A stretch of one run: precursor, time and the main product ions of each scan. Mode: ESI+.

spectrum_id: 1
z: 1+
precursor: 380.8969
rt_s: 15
62.9823: 239
80.9482: 88
132.0035: 62
171.9963: 71
199.9909: 1000
226.0069: 52
255.0333: 338
269.0500: 105
295.0275: 60
309.0418: 49
323.0208: 243
335.0216: 62
337.0367: 162
353.0322: 66

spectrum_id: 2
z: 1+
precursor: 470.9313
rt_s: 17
80.9480: 142
96.9220: 1000
98.9187: 127
112.8961: 349
114.8933: 58
156.9745: 83
172.0256: 63
180.9039: 132
224.2323: 64
381.0279: 181
403.0095: 302
412.9676: 82
425.4516: 83
434.9588: 333

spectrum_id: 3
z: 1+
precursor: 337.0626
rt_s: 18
62.9822: 31
132.0034: 167
138.0528: 75
146.0191: 62
175.0458: 85
178.0089: 56
203.0769: 130
204.0247: 279
217.0565: 65
221.0879: 61
233.0514: 54
247.0671: 65
279.0569: 160
337.0625: 1000

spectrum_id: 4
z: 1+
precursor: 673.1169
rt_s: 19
199.9912: 91
204.0248: 54
315.0803: 554
337.0624: 1000
381.0259: 287
447.6866: 41
645.6201: 41
664.3242: 40

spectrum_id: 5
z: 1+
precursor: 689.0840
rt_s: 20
123.9985: 46
182.0435: 59
192.7851: 50
315.0805: 1000
353.0366: 425
396.9955: 191
508.7973: 59
516.2145: 49
647.3613: 54

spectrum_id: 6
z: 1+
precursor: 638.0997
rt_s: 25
80.9780: 58
132.0657: 401
147.0809: 74
160.0606: 1000
188.9434: 63
293.0989: 528
354.3576: 65
493.8784: 76
563.5900: 63
577.4733: 65

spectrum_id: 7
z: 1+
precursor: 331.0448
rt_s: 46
56.9653: 321
125.1079: 132
164.0229: 95
181.0646: 82
199.0760: 272
201.0560: 89
225.0548: 697
243.0659: 614
251.0357: 107
261.0763: 183
269.0444: 313
287.0560: 1000
305.0667: 366
331.0464: 427

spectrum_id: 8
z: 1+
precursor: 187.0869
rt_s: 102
56.9654: 144
84.0757: 74
130.0339: 138
139.0390: 514
148.0437: 84
152.0289: 256
166.0263: 494
175.0319: 1000
187.0873: 140

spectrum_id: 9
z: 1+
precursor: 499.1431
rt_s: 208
56.9654: 930
70.9808: 342
241.0543: 187
243.0694: 144
257.0486: 196
259.0648: 542
260.0355: 295
261.0801: 532
275.0590: 167
277.0746: 164
279.0917: 126
305.0696: 859
323.0804: 1000
499.1440: 555

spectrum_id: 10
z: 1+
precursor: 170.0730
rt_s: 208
60.0219: 59
65.0832: 66
78.0423: 66
141.0698: 109
142.0781: 83
163.8733: 71
170.0727: 1000

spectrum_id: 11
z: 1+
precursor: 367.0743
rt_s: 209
154.9426: 65
172.9530: 131
184.0894: 80
185.0963: 1000
201.0915: 58
247.0060: 133
259.0423: 50
260.9837: 88
273.0197: 68
288.0329: 55
291.0311: 60
344.0598: 55

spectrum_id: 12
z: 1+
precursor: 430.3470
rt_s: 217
217.1884: 45
227.1436: 46
245.1534: 48
245.2224: 50
341.2767: 73
358.2821: 241
359.2884: 1000
377.2997: 420

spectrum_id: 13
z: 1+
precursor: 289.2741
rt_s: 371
57.0703: 81
153.0038: 218
155.0197: 166
166.0019: 70
171.0141: 1000
239.1141: 150

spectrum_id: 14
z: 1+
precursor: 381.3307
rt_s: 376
54.0348: 50
129.0480: 281
139.8243: 54
145.0430: 268
337.3014: 64
381.3306: 1000

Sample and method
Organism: Homo sapiens
Instrument: Q Exactive
Study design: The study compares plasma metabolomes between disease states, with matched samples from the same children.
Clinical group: other illness (unspecified)
Method: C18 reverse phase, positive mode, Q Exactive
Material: blood plasma
Extract: methanol-water 4:1
Dataset: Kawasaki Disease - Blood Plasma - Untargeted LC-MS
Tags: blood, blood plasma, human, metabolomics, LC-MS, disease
